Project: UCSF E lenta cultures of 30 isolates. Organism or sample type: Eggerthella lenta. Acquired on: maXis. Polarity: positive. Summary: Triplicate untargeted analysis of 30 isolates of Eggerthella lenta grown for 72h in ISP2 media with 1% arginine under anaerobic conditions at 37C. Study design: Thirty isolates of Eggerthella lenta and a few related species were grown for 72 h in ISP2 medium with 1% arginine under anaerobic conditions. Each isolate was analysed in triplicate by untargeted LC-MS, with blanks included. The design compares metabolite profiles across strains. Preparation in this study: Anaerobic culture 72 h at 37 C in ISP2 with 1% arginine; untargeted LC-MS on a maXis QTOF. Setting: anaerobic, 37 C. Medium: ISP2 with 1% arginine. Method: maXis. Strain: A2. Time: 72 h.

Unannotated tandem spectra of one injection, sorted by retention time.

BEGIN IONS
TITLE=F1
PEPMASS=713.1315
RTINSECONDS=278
130.9845 61
188.9716 246
205.0038 151
206.9812 153
223.0138 145
224.9924 96
241.0243 56
337.0780 47
338.0818 53
353.0411 362
354.0364 80
355.0371 43
371.0518 458
372.0487 162
373.0539 66
399.0447 999
400.0463 278
401.0481 110
END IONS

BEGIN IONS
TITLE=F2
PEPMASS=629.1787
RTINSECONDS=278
188.9716 46
191.0015 165
207.0326 629
208.0314 108
209.0133 91
223.0646 999
224.0650 199
225.0445 675
226.0442 161
227.0191 50
227.0365 49
267.0219 46
281.0528 201
282.0545 52
297.0822 104
299.0611 274
300.0653 76
301.0525 48
END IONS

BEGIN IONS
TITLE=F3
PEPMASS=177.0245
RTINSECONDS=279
75.0262 673
91.0559 167
93.0370 184
114.9533 484
116.0017 146
130.9809 261
132.9608 261
133.0120 369
134.0133 279
135.9276 159
137.1336 159
146.0236 206
149.0473 197
151.0265 999
167.0054 219
169.0081 326
171.0008 180
177.0246 171
END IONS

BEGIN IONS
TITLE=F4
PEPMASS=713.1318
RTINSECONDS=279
114.9544 115
148.9936 165
188.9719 656
205.0036 456
206.9827 303
223.0123 275
224.9918 206
241.0255 146
337.0750 117
353.0420 598
354.0439 175
355.0364 108
371.0518 999
372.0558 165
373.0506 115
399.0485 939
400.0513 310
401.0446 188
END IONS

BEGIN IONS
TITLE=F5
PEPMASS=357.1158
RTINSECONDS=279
139.0053 206
157.0210 166
179.0043 190
207.0334 249
224.0313 204
226.0438 204
248.9891 442
250.9804 241
265.0180 437
266.9995 354
269.0134 212
281.0527 688
282.0496 209
283.0355 236
285.0114 236
299.0608 999
300.0613 212
355.1797 185
END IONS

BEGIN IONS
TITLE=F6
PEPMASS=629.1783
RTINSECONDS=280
191.0014 206
192.9982 70
207.0327 636
208.0334 172
209.0095 86
223.0643 999
224.0637 221
225.0445 528
226.0437 62
227.0425 94
265.0178 95
281.0508 135
282.0568 57
297.0846 158
299.0626 167
300.0600 61
356.0692 68
371.0501 99
END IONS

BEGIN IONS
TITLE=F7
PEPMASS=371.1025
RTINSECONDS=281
150.0476 264
178.9646 523
191.0026 611
196.9791 248
207.0311 763
209.0106 428
223.0629 424
225.0423 424
250.9688 368
267.0008 320
268.9794 280
285.0109 444
286.0166 240
299.0634 424
352.9807 767
355.0670 999
356.9491 220
359.0347 332
END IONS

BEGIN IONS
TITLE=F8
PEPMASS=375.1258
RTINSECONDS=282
189.0220 76
191.0033 162
207.0346 574
208.0303 118
223.0643 999
224.0646 167
225.0429 522
226.0384 130
227.0327 97
268.9959 96
281.0535 261
283.0311 128
299.0625 312
355.0709 94
357.0705 95
359.0309 134
360.0284 100
361.0331 83
END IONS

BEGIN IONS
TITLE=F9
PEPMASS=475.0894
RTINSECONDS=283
101.0611 35
109.0639 43
113.0101 38
113.0602 45
120.0551 40
137.0565 32
181.0330 44
185.0200 40
251.1258 33
262.9888 35
269.1408 80
313.0312 33
321.0662 45
353.0465 43
372.0558 61
405.1515 44
473.1061 41
475.0891 999
END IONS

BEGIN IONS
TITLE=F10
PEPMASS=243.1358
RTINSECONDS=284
81.0725 62
95.0217 82
95.0485 88
142.0517 55
153.0702 60
180.0597 55
186.0317 110
190.9989 60
192.0095 77
192.9990 112
197.1863 71
215.0974 59
223.0364 59
224.0652 60
225.1960 64
226.0426 55
238.0437 57
243.1361 999
END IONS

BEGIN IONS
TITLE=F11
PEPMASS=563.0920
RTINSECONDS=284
139.0755 44
141.0620 55
157.0197 43
171.0476 40
188.9742 70
206.9825 63
209.0325 51
209.0782 45
246.9562 41
288.9509 40
330.0238 51
353.0472 61
371.0533 89
492.0549 68
495.2252 53
541.9590 45
561.2308 49
563.0914 999
END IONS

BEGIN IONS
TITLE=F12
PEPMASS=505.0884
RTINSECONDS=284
123.0430 216
149.0463 730
151.0418 201
188.9696 160
297.9166 174
326.9695 301
327.9653 204
384.9516 659
400.9828 748
401.9804 319
402.9677 414
404.9519 192
418.9980 999
419.9944 765
420.9881 438
421.9888 201
435.2135 163
490.0561 171
END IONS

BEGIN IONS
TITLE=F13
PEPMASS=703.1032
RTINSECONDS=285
188.9724 300
205.0003 217
206.9815 246
207.9845 95
223.0148 154
224.9917 196
241.0258 122
299.0229 75
353.0390 642
354.0388 140
355.0339 87
371.0497 999
372.0497 203
373.0445 157
389.0168 426
390.0159 277
391.0170 273
392.0087 74
END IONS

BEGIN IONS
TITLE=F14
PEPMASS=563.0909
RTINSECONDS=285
123.0401 65
139.0097 47
188.9755 45
219.0180 35
251.1274 39
255.0330 37
258.1361 41
260.1960 43
265.1145 33
283.0528 38
294.0410 35
371.1619 39
377.0984 34
392.7287 42
399.0409 41
408.2020 45
438.4983 61
563.0917 999
END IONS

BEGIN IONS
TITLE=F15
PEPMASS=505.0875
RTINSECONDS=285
91.0591 175
147.0664 303
188.9706 120
223.0139 123
281.0608 110
312.9529 141
337.0776 181
371.1056 102
384.9598 206
385.9541 257
400.9827 558
401.9875 338
402.9712 257
418.9978 999
419.9900 204
420.9924 149
489.0517 324
490.0405 125
END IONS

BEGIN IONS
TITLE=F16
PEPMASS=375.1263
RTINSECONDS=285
97.0651 134
135.1152 147
191.0010 238
192.9827 164
207.0316 802
208.0312 117
209.0194 169
223.0647 999
224.0635 225
225.0436 835
226.0452 173
248.9884 143
265.0193 147
281.0501 314
282.0534 130
299.0602 692
301.0624 130
318.0444 115
END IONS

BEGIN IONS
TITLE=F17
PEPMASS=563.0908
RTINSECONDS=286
117.0622 57
139.0091 47
161.0959 58
237.1175 46
245.0487 46
247.9850 57
248.8959 47
255.1227 73
257.1543 53
285.0133 57
326.9153 47
355.0406 55
371.0597 47
393.0396 83
465.8545 53
498.4941 67
560.1311 67
563.0892 999
END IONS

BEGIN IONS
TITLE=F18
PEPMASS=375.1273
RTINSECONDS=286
135.0608 109
191.0003 303
192.9987 80
207.0337 501
208.0367 86
209.0220 115
223.0656 999
224.0694 126
225.0433 729
226.0446 155
227.0401 102
250.9876 81
281.0477 132
285.0258 112
297.0783 235
299.0606 559
355.0687 164
357.0682 94
END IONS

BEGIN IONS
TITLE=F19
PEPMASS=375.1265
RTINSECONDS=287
123.0801 103
191.0050 199
195.0346 122
207.0339 408
209.0153 192
223.0647 999
224.0626 246
225.0443 809
226.0470 128
265.0228 207
266.0223 111
266.9971 208
281.0524 244
282.0554 107
283.0292 160
285.0065 120
297.0777 353
299.0609 282
END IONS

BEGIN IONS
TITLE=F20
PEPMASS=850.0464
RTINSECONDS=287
123.0804 70
139.0075 131
155.0542 63
158.0945 65
175.9946 84
228.9097 136
229.9219 136
247.0053 57
338.0748 77
371.0515 57
469.2143 69
528.8401 61
543.9634 129
591.3372 65
675.9791 94
808.0091 999
809.0075 113
850.0437 119
END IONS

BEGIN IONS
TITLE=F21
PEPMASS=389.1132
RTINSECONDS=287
114.9522 175
130.9833 253
149.0470 205
167.0553 190
188.9753 336
205.0033 145
206.9875 168
207.0318 391
208.0385 162
209.0116 158
223.0630 999
225.0402 414
226.0412 270
243.0041 181
265.0196 144
299.0634 194
353.0330 257
371.0521 641
END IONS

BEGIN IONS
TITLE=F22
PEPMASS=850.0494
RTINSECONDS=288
167.0407 104
177.0847 106
227.9221 107
229.9268 75
232.0851 68
262.9609 64
338.0764 77
353.0457 103
439.5076 77
476.0442 61
563.9744 77
617.6464 61
675.9758 71
693.9772 71
808.0010 999
808.9967 200
810.0182 61
850.0376 130
END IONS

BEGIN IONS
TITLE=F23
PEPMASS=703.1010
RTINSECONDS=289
188.9730 456
189.9705 62
205.0037 226
206.9837 119
223.0123 175
225.0021 64
241.0272 74
353.0426 607
354.0415 85
355.0356 133
371.0523 999
372.0520 182
373.0506 220
389.0194 677
390.0166 319
391.0160 496
392.0181 138
393.0109 68
END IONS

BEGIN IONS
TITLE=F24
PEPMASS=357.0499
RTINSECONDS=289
91.0564 334
197.0807 143
207.0295 135
225.0463 325
229.0466 147
235.0609 189
281.0522 352
283.0365 180
284.0378 141
297.0860 338
299.0627 557
300.0604 358
324.9876 294
325.9856 170
341.0186 999
343.0020 390
343.9952 244
355.1567 251
END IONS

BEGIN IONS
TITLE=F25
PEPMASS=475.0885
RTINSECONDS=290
75.0437 11
120.9778 14
131.0633 11
137.0571 25
140.1156 13
142.0676 12
162.0540 15
166.0728 15
185.0630 11
271.9817 11
358.0641 17
361.0305 16
362.0274 17
368.0020 13
405.1650 26
420.0815 15
473.3254 13
475.0907 999
END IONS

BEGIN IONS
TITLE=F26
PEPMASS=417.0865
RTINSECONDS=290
75.0251 437
135.0645 999
136.0662 205
137.0565 136
140.0154 151
153.0716 249
186.0282 129
206.9814 127
285.0132 239
286.0270 134
336.9572 127
354.9721 124
369.0123 347
370.0089 179
371.0476 143
372.0594 270
373.0448 134
417.0855 459
END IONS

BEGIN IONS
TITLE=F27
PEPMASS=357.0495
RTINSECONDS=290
91.0593 268
95.0490 171
109.0696 234
151.1077 207
188.9706 214
196.0354 173
248.9892 210
250.9726 183
281.0504 312
283.0354 214
294.9421 180
299.0598 999
300.0633 400
324.9854 295
341.0175 468
342.9992 314
345.0020 188
355.1670 380
END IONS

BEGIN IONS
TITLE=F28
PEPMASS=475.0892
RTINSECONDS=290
95.0880 32
113.0444 39
121.0696 29
125.0571 30
130.9841 32
149.0706 28
178.0653 32
182.1875 30
188.9682 58
210.9792 32
225.0482 28
225.1084 31
255.0342 30
256.0745 27
289.1018 29
337.0893 39
473.2565 27
475.0883 999
END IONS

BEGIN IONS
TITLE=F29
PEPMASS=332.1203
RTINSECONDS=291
75.0261 115
186.0296 247
187.0274 89
188.9735 85
191.0003 259
195.0365 181
205.0062 89
207.0331 551
208.0341 111
223.0648 999
224.0628 288
225.0435 850
226.0486 97
266.0230 83
281.0539 158
283.0327 115
297.0855 96
299.0627 327
END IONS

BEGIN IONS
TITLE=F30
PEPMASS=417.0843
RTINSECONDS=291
75.0276 548
133.0691 243
135.0632 999
150.9751 208
153.0738 313
170.0434 165
188.9757 290
195.0979 165
263.1050 200
281.9531 180
310.8822 208
352.9770 223
353.0353 208
369.0173 435
370.0150 172
371.0107 392
371.0529 337
417.0872 388
END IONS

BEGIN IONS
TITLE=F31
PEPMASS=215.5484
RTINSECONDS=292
75.0266 80
90.9036 41
91.0569 120
114.9549 43
123.0802 71
132.9635 61
177.0270 80
178.0122 117
186.0280 350
187.0190 190
195.0339 605
196.0256 439
204.0400 999
205.0019 51
205.0323 119
213.0447 130
END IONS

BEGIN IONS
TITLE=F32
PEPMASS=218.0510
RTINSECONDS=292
75.0271 198
91.0571 113
114.9506 145
132.9629 117
177.0238 122
178.0161 146
186.0299 739
187.0211 260
188.0192 84
188.9695 167
190.9515 149
195.0346 424
196.0247 369
197.0200 256
204.0400 999
205.0387 178
207.0354 138
209.0101 73
END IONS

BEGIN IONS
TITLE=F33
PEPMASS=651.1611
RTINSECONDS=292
334.0651 111
335.0652 94
337.0773 999
338.0750 355
339.0757 131
344.0732 43
END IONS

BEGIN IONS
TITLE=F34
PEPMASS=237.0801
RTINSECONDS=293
178.0137 71
186.0315 95
187.0183 108
188.9713 112
191.0006 87
193.0157 88
195.0349 262
196.0248 324
204.0391 999
205.0404 124
207.0338 102
209.0120 194
211.0296 184
216.0476 210
225.0427 98
227.0249 171
230.9287 87
237.0801 157
END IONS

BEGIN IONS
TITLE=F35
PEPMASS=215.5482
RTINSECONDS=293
75.0262 179
114.9517 109
123.0772 61
131.9296 96
132.9669 54
142.0471 43
179.0038 56
186.0297 645
187.0201 235
188.0121 172
188.9761 56
190.9516 71
195.0344 999
196.0252 473
197.0120 55
204.0402 917
205.0380 187
213.0474 264
END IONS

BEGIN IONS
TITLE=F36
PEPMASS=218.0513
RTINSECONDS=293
75.0263 210
114.9538 128
115.9508 114
132.9648 238
169.0066 91
177.0270 172
178.0212 128
186.0303 519
186.1591 87
187.0216 326
188.0181 131
188.9716 360
195.0350 999
196.0257 305
204.0401 961
205.0417 216
208.9612 106
213.0427 123
END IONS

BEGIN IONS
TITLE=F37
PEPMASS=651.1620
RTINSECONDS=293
334.0685 80
336.0622 43
337.0766 999
338.0753 206
339.0732 211
END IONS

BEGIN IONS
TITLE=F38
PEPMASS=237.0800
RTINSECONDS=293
114.9511 147
186.0301 176
187.0202 300
190.9524 146
193.0166 212
195.0373 236
196.0297 238
204.0409 999
205.0320 140
209.0100 236
210.0127 153
211.0286 298
213.0465 307
221.0510 146
225.0430 149
227.0227 396
230.9281 159
237.0768 310
END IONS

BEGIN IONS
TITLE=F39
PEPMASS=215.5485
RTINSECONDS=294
75.0256 132
99.0815 40
112.9882 40
123.0793 59
148.9955 58
156.0530 46
166.9100 49
175.0316 45
177.0255 166
179.0051 78
186.0043 72
186.0302 999
188.0096 65
195.0345 456
196.0232 202
197.0096 45
204.0402 321
207.0329 46
END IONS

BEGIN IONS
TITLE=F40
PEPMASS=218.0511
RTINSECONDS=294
75.0247 101
91.0570 167
114.9539 231
130.9831 162
132.9663 122
148.9972 108
149.0465 122
177.0247 293
178.0130 147
186.0297 999
187.0176 208
190.9475 97
195.0354 625
197.0155 101
197.0380 98
204.0414 372
205.0400 235
206.9809 120
END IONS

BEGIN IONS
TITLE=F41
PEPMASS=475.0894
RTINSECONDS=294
137.0606 12
146.0765 16
169.0512 12
171.0537 13
181.0831 19
204.9995 18
205.0879 14
237.9689 14
243.1551 15
271.1169 13
305.0345 12
356.0399 13
371.0502 24
374.0648 13
405.1682 13
420.0429 12
473.0408 25
475.0898 999
END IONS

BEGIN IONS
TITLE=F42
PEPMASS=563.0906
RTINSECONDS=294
117.0919 30
125.0594 29
131.0742 26
158.9940 28
185.0873 35
197.0850 40
205.0080 42
206.9836 35
224.0729 24
253.1055 34
265.0022 24
291.0264 32
322.9033 26
333.2035 23
345.1610 26
353.0398 26
389.0340 32
563.0930 999
END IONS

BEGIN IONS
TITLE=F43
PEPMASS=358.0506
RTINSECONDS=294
75.0246 216
75.0462 240
91.0574 524
208.0293 237
250.9677 450
256.0319 234
265.0260 231
268.9763 268
269.9796 216
283.0342 253
285.0087 287
299.0614 999
324.9860 679
325.9837 259
326.9871 336
341.0218 706
342.9955 990
344.0019 583
END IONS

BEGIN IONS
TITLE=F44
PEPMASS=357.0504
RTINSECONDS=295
91.0581 128
114.9520 106
186.0291 251
192.9804 122
236.9500 101
249.9826 101
267.0011 128
281.0539 162
297.0897 159
299.0648 535
300.0665 129
301.0653 107
314.3151 121
324.9979 215
341.0199 999
342.0173 122
342.9993 275
357.0457 117
END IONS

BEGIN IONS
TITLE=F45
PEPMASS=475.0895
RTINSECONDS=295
97.9973 19
123.0438 53
135.0618 24
139.0071 22
150.9496 22
167.9933 20
178.1046 18
184.8692 23
225.0424 27
236.0846 22
254.1487 21
255.0410 33
302.0769 19
325.1589 19
326.9796 23
371.0599 23
473.0315 41
475.0891 999
END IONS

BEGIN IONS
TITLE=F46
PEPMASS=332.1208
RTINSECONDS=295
186.0289 280
188.9724 83
191.0005 128
195.0359 402
206.9814 129
207.0338 589
209.0112 259
210.0143 138
223.0639 999
224.0638 175
224.9945 90
225.0435 720
226.0450 98
265.0185 93
281.0504 221
283.0340 108
299.0616 206
330.3390 298
END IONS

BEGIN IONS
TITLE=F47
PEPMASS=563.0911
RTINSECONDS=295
99.0419 49
123.0782 54
141.1494 40
142.0994 40
188.9695 46
190.9666 54
209.0779 45
224.0648 59
229.0196 43
255.0440 41
304.1087 40
344.9755 60
353.0466 48
359.0694 41
498.5126 40
561.1321 48
561.3320 44
563.0923 999
END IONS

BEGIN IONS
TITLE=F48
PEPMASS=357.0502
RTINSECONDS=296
91.0566 494
123.0785 309
137.0553 222
153.0520 200
153.0919 269
191.9980 193
209.0777 327
267.0024 247
281.0522 603
283.0303 432
299.0646 999
300.0637 269
301.0587 291
324.9878 214
325.0187 193
341.0197 872
343.0242 196
346.9858 218
END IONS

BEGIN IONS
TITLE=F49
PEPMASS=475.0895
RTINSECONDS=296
109.0646 92
113.0602 94
115.0773 77
179.0746 117
213.1173 77
223.0212 85
250.9691 77
255.1283 77
341.9968 89
350.0733 79
356.9828 87
372.0509 81
393.0332 92
399.0488 100
415.0724 109
473.0384 498
473.1949 128
475.0891 999
END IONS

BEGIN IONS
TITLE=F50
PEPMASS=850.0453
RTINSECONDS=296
83.0481 57
139.0068 105
185.9474 81
227.9254 91
228.9095 49
245.9345 114
277.0768 71
299.2530 76
304.9921 59
319.9363 49
337.9379 51
411.9354 62
451.9504 78
473.2333 49
675.9625 66
808.0024 999
809.0056 316
850.0466 151
END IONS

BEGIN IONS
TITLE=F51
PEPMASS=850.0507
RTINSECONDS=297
139.0044 69
175.9931 74
247.9341 56
285.0933 67
286.7274 48
299.9276 102
321.9376 50
353.2006 50
451.9555 73
543.9575 50
656.9994 59
675.9988 125
807.9955 999
808.0764 81
809.0033 213
810.0163 69
847.3706 53
850.0476 95
END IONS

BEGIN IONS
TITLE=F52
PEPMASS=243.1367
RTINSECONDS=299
77.0011 122
98.0593 238
123.0811 225
126.9696 119
133.0997 122
134.0593 149
139.0086 278
167.0692 116
169.0880 116
172.9916 132
186.0289 106
187.0294 139
201.0365 146
208.0356 169
226.0472 212
226.1799 109
231.0359 116
243.1359 999
END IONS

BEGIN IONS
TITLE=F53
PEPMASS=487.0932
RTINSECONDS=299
99.0430 24
121.0038 25
137.0560 23
168.0811 28
187.0384 23
206.9873 34
223.0607 29
226.0467 45
233.1217 30
333.1915 23
337.6895 27
353.0416 28
371.0565 34
431.0828 34
432.1032 30
446.2340 25
485.1064 45
487.0944 999
END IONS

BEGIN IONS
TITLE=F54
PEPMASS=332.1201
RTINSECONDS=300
114.9524 91
186.0298 277
191.0023 201
192.0027 81
195.0372 137
206.9789 122
207.0338 394
208.0320 76
209.0121 220
223.0372 91
223.0658 999
224.0684 162
225.0451 597
226.0459 135
266.9978 106
281.0498 265
283.0278 105
299.0623 166
END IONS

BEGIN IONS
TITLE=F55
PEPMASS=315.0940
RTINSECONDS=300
191.0013 373
192.0017 75
192.9984 42
207.0332 664
208.0342 107
209.0123 213
223.0646 836
224.0651 172
225.0438 999
226.0442 145
227.0388 94
248.9913 54
265.0206 50
267.0003 48
281.0524 116
283.0323 74
299.0633 278
300.0623 81
END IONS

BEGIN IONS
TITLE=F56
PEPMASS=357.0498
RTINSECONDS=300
91.0567 172
101.0591 258
161.0633 98
178.9652 167
196.9771 170
222.9436 105
225.0450 97
240.9439 195
250.9746 186
268.9795 274
282.0483 137
294.9383 202
312.9525 167
324.9853 451
325.9920 279
341.0211 999
342.0219 230
342.9995 378
END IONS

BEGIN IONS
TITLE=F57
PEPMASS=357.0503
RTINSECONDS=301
91.0574 461
178.9650 153
222.9353 144
250.9695 381
251.9681 171
252.9847 199
268.9720 155
281.0563 164
299.0656 146
324.9884 770
325.9859 332
326.9801 173
341.0164 999
342.0193 179
342.9984 518
343.9999 162
344.9928 184
357.0509 288
END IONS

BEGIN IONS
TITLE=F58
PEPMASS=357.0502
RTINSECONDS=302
109.1040 205
191.0003 370
267.0001 329
269.9769 285
281.0500 450
283.0776 190
283.1140 337
285.0087 241
299.0643 509
324.9920 622
325.9885 523
326.9827 216
341.0162 999
342.0182 205
342.9987 220
343.0393 176
344.0017 223
355.0669 176
END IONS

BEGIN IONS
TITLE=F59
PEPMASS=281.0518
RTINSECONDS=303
176.9894 96
191.0009 319
194.9952 91
205.0178 173
207.0310 87
209.0131 211
225.0435 240
243.1417 95
248.9920 599
249.9879 118
252.0355 95
265.0229 474
266.0152 87
266.9998 747
268.0020 223
268.9955 251
279.1591 124
281.0543 999
END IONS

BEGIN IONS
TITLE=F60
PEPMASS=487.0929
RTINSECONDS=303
155.1039 5
197.0804 7
223.0647 9
225.0613 8
226.0431 7
227.0401 6
253.0330 9
268.9955 6
283.0562 6
299.0634 9
301.0606 14
302.0620 7
303.0565 7
309.1408 5
449.0520 6
485.1083 19
485.2806 6
487.0931 999
END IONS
